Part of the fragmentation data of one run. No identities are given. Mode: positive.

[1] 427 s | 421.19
403.1707  100
389.1597  92
343.1545  86
283.1331  68
325.1431  64
297.1480  57
119.0857  56
361.1650  56
241.1230  55
357.1673  55
255.1381  53
269.1512  53
315.1586  50
269.1173  49
93.0699  48
223.1122  48
145.1012  48
227.1437  46
105.0699  45
171.1171  45
157.1015  45
371.1508  44

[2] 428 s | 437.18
437.1738  100
419.1598  11
299.1249  10
405.1453  10
359.1498  10
313.1406  9
281.1144  9
341.1729  9
119.0859  8
359.1848  8
239.1070  8
327.1243  8
199.1116  8
109.0651  8
341.1356  7
345.1680  7
387.1407  7
145.1003  7
253.1204  7
419.2059  7
313.1775  7
267.1356  7

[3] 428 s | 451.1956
451.2009  100
433.1828  15
355.1543  10
373.1638  9
419.1678  9
145.1017  8
119.0859  8
267.1382  8
93.0700  8
309.1481  8
271.1330  7
107.0858  7
159.0807  7
415.1745  7
313.1431  7
95.0856  7
95.0494  7
401.1608  7
135.0804  7
171.1172  6
285.1482  6
133.1013  6

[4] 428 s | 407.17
407.1672  100
375.1429  15
329.1377  11
389.2005  10
329.1749  10
297.1477  10
389.1538  9
283.1667  9
241.1224  8
301.1428  8
107.0855  8
255.1381  8
283.1362  8
311.1635  7
343.1533  7
145.1010  7
343.1919  7
269.1532  7
123.0805  6
315.1591  6
297.1113  6
357.1337  6

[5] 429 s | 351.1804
101.0599  100
351.1795  76
333.1697  45
273.1484  33
287.1640  33
145.1014  24
171.1171  23
305.1744  23
245.1534  22
157.1012  21
199.1119  21
213.1276  21
185.1327  21
255.1386  21
245.1175  20
259.1322  20
315.1584  20
107.0855  20
319.1547  19
185.0968  19
227.1430  18
227.1069  18

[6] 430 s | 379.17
379.1741  100
301.1430  27
361.1641  23
255.1383  20
241.1232  18
315.1586  18
347.1489  18
171.1168  15
287.1280  15
157.1015  15
259.1325  15
329.1384  14
283.1325  13
227.1083  13
319.1544  13
173.0963  13
213.1282  13
273.1484  12
269.1176  12
287.1642  12
109.0650  11
107.0855  11

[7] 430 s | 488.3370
121.1013  100
488.3379  82
119.0857  45
161.1327  38
135.1169  32
105.0700  20
107.0857  18
310.2005  17
133.1013  17
93.0701  16
91.0542  6
470.3281  6
403.1764  4

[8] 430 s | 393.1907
393.1903  100
375.1806  28
269.1532  27
315.1587  26
227.1071  22
297.1471  22
343.1545  21
255.1377  20
329.1750  20
361.1635  20
301.1432  19
171.1172  18
361.1266  18
241.1227  17
269.1170  17
273.1482  17
199.1122  16
333.1700  16
357.1698  16
157.1014  15
203.1064  15
213.0913  14

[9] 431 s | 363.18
363.1791  100
345.1697  32
285.1481  23
317.1747  20
257.1542  19
327.1592  16
299.1636  16
243.1377  16
303.1584  16
239.1438  15
271.1330  15
225.1277  15
229.1231  15
331.1544  15
145.1011  14
119.0857  13
271.1671  13
313.1424  13
157.1012  13
267.1377  12
199.1122  11
211.1127  11

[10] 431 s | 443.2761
443.2765  100
116.0530  93
88.0218  41
148.0250  6
257.0989  5

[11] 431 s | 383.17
383.1665  100
305.1379  48
287.1276  43
333.1327  43
259.1326  41
273.1118  41
351.1433  40
245.1169  40
291.1230  33
161.0959  33
365.1591  33
189.0912  33
203.1072  32
241.1229  32
227.1084  32
91.0543  31
107.0857  31
119.0856  31
199.1116  31
217.1227  31
135.0806  30
287.1639  29

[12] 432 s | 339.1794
339.1783  100
321.1696  13
201.0911  12
151.0754  12
215.1071  11
261.1483  11
215.1434  10
159.0807  10
289.1433  10
145.1013  10
243.1389  10
201.1279  10
229.1220  10
173.0965  9
261.1117  9
279.1224  9
109.0648  9
233.1173  9
247.1320  8
219.1021  8
159.1173  8
173.1324  8

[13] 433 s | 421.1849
421.1837  100
403.1694  13
343.1541  12
389.1581  12
357.1693  10
283.1326  9
311.1634  9
385.1613  8
135.0804  8
255.1380  8
107.0856  7
119.0855  7
173.0963  7
297.1481  7
403.2135  7
171.1168  7
145.1013  7
269.1172  7
241.1222  7
361.1647  7
329.1750  7
223.1118  7

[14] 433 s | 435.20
417.1915  100
339.1601  88
325.1221  77
297.1482  74
403.1810  72
357.1693  70
371.1861  70
385.1620  67
241.1217  56
145.1014  53
171.1170  53
199.1120  52
135.0807  50
109.0651  50
157.1016  48
163.0755  48
367.1541  47
229.1222  47
269.1168  47
403.1354  47
223.1119  46
83.0494  45

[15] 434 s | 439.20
439.1994  100
407.1700  23
343.1540  22
301.1431  22
421.1830  21
315.1586  20
329.1383  20
389.1592  18
109.0650  18
283.1323  18
361.1645  17
185.0964  17
157.1014  16
259.1320  16
311.1270  16
343.1907  16
97.0648  15
287.1274  15
171.1168  15
255.1014  15
269.1163  15
81.0702  15

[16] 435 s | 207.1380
207.1382  100
147.1170  66
147.0805  64
149.0964  63
119.0857  62
189.1273  59
165.1271  50
151.0757  48
133.1011  45
105.0699  41
107.0856  38
109.1013  35
161.1324  27
121.1013  25
123.0806  24
99.0440  23
109.0651  22
93.0701  22
175.0754  21
133.0649  20
91.0543  20
179.0702  19

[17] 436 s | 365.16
365.1572  100
347.1858  21
287.1275  17
157.1013  15
287.1640  15
347.1481  15
329.1749  15
213.1279  14
199.1120  13
245.1165  13
273.1483  12
241.1223  12
259.1328  12
333.1319  12
305.1376  12
107.0857  11
227.1076  11
301.1795  11
315.1583  11
217.1222  11
269.1527  11
171.1170  11

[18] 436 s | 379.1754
379.1733  100
361.1643  33
301.1425  32
241.1229  27
283.1324  24
255.1380  23
173.0965  19
273.1482  19
259.1329  19
315.1588  18
319.1537  18
347.1485  18
213.1281  17
145.1016  17
333.1705  16
157.1010  16
227.1076  16
269.1534  16
287.1593  16
287.1272  16
343.1541  15
329.1377  15

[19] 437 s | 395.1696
395.1678  100
363.1429  19
317.1383  17
215.1078  16
229.1227  16
257.1180  16
299.1637  16
345.1694  15
377.1562  15
285.1480  15
299.1272  14
345.1350  14
157.1017  13
359.1855  13
243.1384  13
285.1118  12
187.1118  12
317.1748  12
271.1676  12
377.1971  12
271.1331  12
327.1593  12

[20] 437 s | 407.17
407.1670  100
375.1437  14
283.1326  11
389.2013  11
329.1377  10
389.1526  10
283.1693  9
171.1174  9
297.1480  9
301.1425  8
329.1749  8
241.1227  8
145.1014  8
269.1190  8
269.1535  8
311.1269  8
255.1384  8
173.0963  8
357.1731  7
311.1644  7
315.1587  7
199.1126  7

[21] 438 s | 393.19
393.1902  100
315.1586  33
375.1807  29
255.1380  24
297.1481  24
361.1648  23
301.1427  22
269.1537  22
121.0649  22
343.1541  21
283.1324  20
157.1013  19
241.1233  19
329.1750  17
213.1278  17
361.1287  16
357.1693  16
105.0701  15
183.1167  14
287.1641  14
227.1072  14
133.1013  14

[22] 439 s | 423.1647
205.1224  100
145.1012  62
155.0340  31
173.0961  11
95.0129  6
117.0697  5
127.0389  5
219.1012  5
405.1968  5
327.1587  4

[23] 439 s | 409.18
409.1832  100
377.1582  22
313.1431  22
331.1538  21
271.1323  20
299.1274  20
391.1719  20
359.1483  18
285.1477  18
109.0649  16
257.1173  15
317.1384  14
253.1219  14
211.1115  14
229.1227  14
173.0963  14
345.1695  14
107.0856  14
177.0906  14
243.1369  13
225.1284  13
203.1076  13

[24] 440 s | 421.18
421.1836  100
389.1580  16
403.1709  15
297.1479  10
343.1534  9
283.1320  9
107.0856  9
173.0966  9
93.0699  8
269.1532  8
329.1378  8
279.1377  8
241.1219  8
301.1419  8
255.1376  8
187.1119  8
329.1750  8
265.1226  7
159.1173  7
119.0857  7
357.1692  7
195.1164  7

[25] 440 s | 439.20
439.1986  100
343.1535  29
119.0857  24
283.1324  24
269.1168  23
301.1429  23
347.1487  23
421.1815  23
329.1371  21
109.0649  21
407.1679  21
389.1583  20
361.1648  19
185.0958  18
199.1120  18
215.1070  18
159.0809  17
157.1015  16
315.1223  16
133.1011  16
315.1585  16
187.1118  16

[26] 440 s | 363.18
363.1792  100
345.1697  26
285.1483  26
317.1745  25
299.1635  23
331.1540  22
229.1222  22
145.1009  22
271.1666  21
257.1536  21
271.1357  20
225.1279  19
107.0855  19
215.1073  19
239.1442  18
197.1324  18
243.1377  18
157.1012  18
303.1582  17
171.1167  17
313.1429  16
131.0855  15

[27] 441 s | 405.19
405.1896  100
387.1769  17
327.1583  13
281.1533  13
145.1011  11
267.1389  10
253.1221  10
299.1636  9
373.1652  9
173.0957  9
345.1706  9
105.0699  8
387.2185  8
157.1016  8
163.0754  8
171.1169  8
373.1250  8
239.1431  8
209.1329  7
341.1756  7
109.0648  7
119.0853  7

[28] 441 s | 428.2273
393.1949  100
361.1650  93
333.1695  85
379.1795  83
315.1582  78
351.1436  75
379.1337  70
343.1539  64
347.1859  62
301.1425  62
375.1808  61
333.1320  58
319.1537  52
287.1268  49
393.1431  48
365.1582  47
361.1273  47
255.1374  47
273.1128  45
287.1635  44
291.1219  40
269.1531  39

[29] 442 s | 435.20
417.1910  100
357.1693  78
311.1631  73
339.1592  63
119.0855  60
325.1425  60
109.0644  58
385.1640  55
403.1353  55
403.1755  55
173.0963  53
297.1480  51
95.0854  50
251.1427  48
107.0856  48
145.1011  48
283.1322  48
183.1171  47
371.1855  46
241.1222  45
243.1375  44
375.1809  44

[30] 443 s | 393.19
393.1895  100
375.1800  37
269.1534  27
315.1584  26
297.1481  24
361.1655  21
343.1538  20
301.1425  19
255.1381  18
227.1082  17
157.1013  16
283.1318  16
241.1233  15
329.1748  15
287.1272  15
185.0963  14
361.1274  14
107.0854  14
227.1437  14
119.0856  14
273.1480  14
357.1676  14

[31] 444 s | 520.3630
121.1013  100
502.3532  39
135.1169  29
119.0856  27
520.3655  25
161.1327  24
324.2169  21
105.0700  15
107.0856  15
133.1014  15
93.0700  12
91.0543  5
95.0857  4
447.3476  4
123.0806  4

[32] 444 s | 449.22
449.2255  100
119.0854  35
417.1455  31
371.1870  29
95.0856  26
431.2058  26
123.0803  25
159.1172  24
145.1012  24
389.1581  24
99.0442  23
125.0597  23
107.0857  23
211.1116  22
121.0648  21
109.0648  21
121.1011  21
251.1429  21
447.3457  20
159.0803  20
135.0804  20
151.0755  20

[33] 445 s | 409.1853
409.1834  100
313.1426  29
331.1537  26
391.1728  25
377.1580  24
359.1486  22
285.1477  21
317.1377  20
345.1702  18
171.1168  18
239.1072  17
119.0857  17
243.1384  17
257.1172  16
157.1017  16
225.1286  15
299.1267  15
267.1382  15
211.1124  15
257.1527  15
253.1227  15
189.0916  15

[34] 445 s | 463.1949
463.1958  100
431.1701  12
445.1796  12
385.1631  11
119.0856  8
145.1011  8
133.1014  8
107.0855  8
109.0649  7
447.3452  7
157.1016  7
105.0699  7
399.1777  7
123.0805  7
171.1169  6
279.1375  6
93.0701  6
283.1324  6
339.1590  6
135.0804  6
273.1101  6
175.0752  6

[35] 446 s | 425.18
99.0805  100
157.1225  36
85.0649  29
117.0911  28
81.0701  25
143.1068  15
215.1643  15
155.1067  14
115.0755  13
97.0649  11
175.1330  9
83.0857  9
291.2159  8
233.1744  7
127.1118  6
113.0596  6
87.0442  6
141.1275  5
101.0598  5
315.1223  4

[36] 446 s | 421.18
421.1836  100
389.1530  14
403.1678  13
343.1537  11
297.1482  9
325.1432  9
357.1721  8
255.1381  8
241.1230  8
107.0855  8
283.1325  8
301.1425  8
171.1170  8
93.0699  8
225.1276  7
315.1574  7
95.0856  7
95.0491  7
371.1481  7
131.0857  7
311.1270  7
161.0963  7

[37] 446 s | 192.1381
192.1383  100
119.0493  70
100.0758  14
91.0544  3

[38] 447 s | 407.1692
407.1666  100
375.1423  13
389.1992  11
329.1749  11
241.1224  10
311.1638  10
389.1500  9
269.1167  9
107.0856  8
315.1587  8
119.0860  7
157.1012  7
109.0653  7
283.1630  7
283.1322  7
329.1375  7
173.0965  7
343.1911  7
225.1278  7
255.1378  7
121.1010  7
171.1171  7

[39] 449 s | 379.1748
379.1736  100
301.1423  22
347.1486  19
361.1618  18
273.1481  18
255.1378  17
283.1321  16
319.1531  15
171.1170  15
315.1583  15
269.1191  14
329.1373  14
287.1276  14
259.1322  13
157.1013  13
199.1119  13
241.1220  13
269.1521  12
227.1074  12
213.1271  12
361.2056  12
283.1685  12

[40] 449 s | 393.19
393.1895  100
375.1803  28
315.1587  24
361.1644  23
343.1544  22
297.1479  20
333.1699  19
301.1431  19
269.1519  18
213.1275  17
329.1742  17
199.1120  16
269.1216  15
283.1321  15
361.1283  14
255.1380  14
157.1010  14
107.0858  14
227.1429  14
357.1690  13
227.1079  13
273.1481  12

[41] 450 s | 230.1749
198.1488  100
135.1168  30
153.1274  20
152.1434  15
170.1539  7
180.1382  7
163.1119  7
107.0855  6
97.0649  6
93.0699  5
81.0701  4
95.0855  4

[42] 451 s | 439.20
439.2016  100
407.1694  38
329.1378  36
343.1538  33
361.1666  31
255.1387  31
283.1325  31
301.1423  30
157.1014  29
421.1815  29
133.1011  29
151.0756  28
93.0700  28
105.0700  27
227.1066  26
311.1266  26
145.1011  26
107.0856  26
161.0963  25
95.0856  25
123.0804  25
109.0649  24

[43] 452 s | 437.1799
359.2183  100
405.1467  78
341.1751  76
377.1567  56
299.1273  55
327.1220  52
327.1593  52
135.0805  52
387.1806  51
253.1218  50
313.1424  49
405.1935  49
107.0856  48
119.0857  48
345.1708  46
419.2079  46
281.1535  45
133.1010  45
299.1636  45
95.0492  45
229.1220  44
109.0649  44

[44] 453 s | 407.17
407.1664  100
375.1374  12
389.1960  11
269.1179  11
329.1381  10
311.1626  9
269.1503  9
297.1477  9
255.1388  8
241.1230  8
329.1744  8
283.1686  8
283.1321  8
375.1834  7
157.1012  7
371.1844  7
357.1707  7
255.1013  7
161.0961  7
107.0854  7
315.1588  7
389.1564  6

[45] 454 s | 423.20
345.1695  100
327.1591  91
405.1902  84
313.1422  76
145.1007  73
119.0856  68
187.1118  67
391.1802  66
373.1641  64
387.1798  63
271.1322  63
123.0803  62
93.0698  59
135.0803  58
267.1378  58
211.1119  58
299.1270  57
173.0961  57
253.1219  56
355.1548  55
121.1010  54
391.1364  54

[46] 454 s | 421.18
421.1830  100
389.1577  11
403.1682  9
297.1486  8
343.1548  7
241.1228  6
105.0700  6
119.0855  6
403.2137  6
213.1275  6
215.1067  5
255.1392  5
343.1921  5
283.1332  5
187.1117  5
149.0961  5
159.1169  5
357.1706  5
225.1278  5
133.1012  5
371.1860  5
301.1432  5

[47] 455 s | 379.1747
379.1731  100
361.1638  24
301.1425  21
347.1488  21
241.1219  20
283.1324  18
255.1380  17
199.1119  16
145.1011  16
361.2015  15
273.1478  15
315.1581  14
259.1325  14
213.1273  14
203.1065  14
109.0648  14
287.1637  14
171.1171  13
227.1070  13
185.0957  13
93.0699  13
119.0854  12

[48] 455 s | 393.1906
393.1894  100
315.1582  25
375.1806  21
283.1322  21
361.1638  20
297.1483  20
269.1531  19
255.1382  18
343.1541  17
241.1226  16
107.0856  14
301.1420  14
357.1693  14
329.1737  14
273.1484  13
361.1253  13
315.1213  12
347.1855  12
173.0959  12
227.1071  12
157.1013  12
109.0646  12

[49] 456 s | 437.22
405.1465  100
419.2136  84
109.0647  79
341.1756  77
281.1172  67
253.1218  64
387.1803  62
241.1222  61
327.1215  60
299.1269  60
157.1011  59
95.0490  58
145.1012  58
317.1389  58
93.0700  57
359.1482  56
133.1013  55
135.0806  55
159.0807  54
299.1636  54
369.1683  53
161.0962  52

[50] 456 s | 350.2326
85.0286  100
350.2332  72
161.1326  50
291.1589  14
144.1018  4

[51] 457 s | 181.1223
107.0856  100
121.1012  98
149.0962  51
105.0700  22
93.0700  20
181.1221  13
79.0545  12
131.0855  7

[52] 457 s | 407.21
407.2070  100
335.1827  74
375.1420  56
255.1379  42
357.1698  40
329.1746  39
389.1966  38
297.1473  35
157.1015  33
371.1854  32
375.1813  31
269.1521  31
315.1591  31
389.1515  30
311.1634  30
283.1321  29
329.1376  29
347.1487  28
119.0854  28
357.1324  28
185.0961  28
269.1161  28

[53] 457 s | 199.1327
121.1012  100
107.0856  95
149.0962  93
167.1067  28
109.0649  27
181.1223  26
105.0700  19
93.0699  16
139.1118  12
131.0856  11
79.0545  10
81.0701  9
111.0441  8
100.0757  7
125.0025  6
125.0961  5
95.0856  5
106.9920  4

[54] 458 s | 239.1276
105.0336  100
149.0598  55
163.0755  40
117.0546  26
179.1067  14
161.0962  12
239.1270  11
207.1020  10
119.0855  9
133.1012  9
197.1173  8
189.0912  7
147.0804  6
165.0911  5
95.0492  5
221.1174  5
105.0698  5
107.0856  4
109.1013  4
137.0961  4
193.1219  4

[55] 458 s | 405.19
405.1891  100
387.1782  15
327.1585  12
373.1625  10
171.1165  9
309.1477  8
355.1526  8
341.1755  8
281.1530  8
359.1859  8
157.1009  8
267.1375  7
119.0854  7
299.1631  7
345.1679  7
387.2186  7
271.1331  7
295.1320  7
133.1012  7
95.0857  7
145.1011  7
373.1254  6

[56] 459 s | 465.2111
465.2141  100
433.1437  13
433.1874  12
109.0647  11
95.0492  10
199.1118  10
95.0854  9
369.1694  9
119.0856  9
327.1593  9
145.1013  9
173.0964  9
135.0802  9
159.1169  9
157.1012  8
123.0800  8
309.1472  8
341.1759  8
255.1385  8
415.1725  8
93.0699  8
267.1380  8

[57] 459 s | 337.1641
337.1625  100
259.1327  30
319.1534  29
305.1373  23
231.1376  23
171.1168  21
217.1225  21
199.1120  20
245.1170  20
157.1014  19
319.1898  19
227.1072  19
273.1480  18
245.1538  17
287.1278  17
145.1011  17
107.0857  16
161.0959  16
203.1071  16
119.0855  15
175.1124  15
133.1012  15

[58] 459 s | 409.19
377.1561  100
331.1530  81
229.1219  79
171.1170  78
271.1326  78
317.1385  78
313.1427  75
299.1272  70
285.1483  70
359.1489  69
225.1285  64
349.1650  64
211.1130  63
173.0957  63
391.1683  62
215.1069  61
303.1579  61
119.0855  60
257.1174  60
123.0808  59
253.1226  58
169.1021  56

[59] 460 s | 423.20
423.2017  100
345.1683  26
405.1883  21
327.1597  21
145.1014  21
359.1847  20
299.1635  19
313.1429  19
387.1774  18
225.1286  17
133.1011  17
281.1532  16
295.1325  16
373.1645  16
107.0854  15
119.0856  15
267.1373  15
95.0855  15
211.1121  14
285.1486  14
121.1014  14
215.1067  14

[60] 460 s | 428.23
361.1646  100
393.1945  86
333.1692  84
379.1786  77
301.1427  74
315.1591  69
101.0599  68
347.1851  52
343.1543  50
319.1530  46
255.1386  44
351.1406  42
375.1786  41
241.1239  41
333.1324  40
393.1523  39
387.1785  38
259.1321  38
365.1961  38
305.1379  38
411.2029  38
329.1743  37

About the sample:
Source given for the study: environmental samples
Mass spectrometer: Q Exactive
Preparation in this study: Seawater dissolved organic matter extracted by solid phase extraction on PPL cartridges; analysed by LC-MS/MS on a Q Exactive.
This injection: material: coral reef seawater dissolved organic matter; setting: coral reef; extract: PPL solid phase extraction
Dataset: Coral Reef DOM - HRAMP
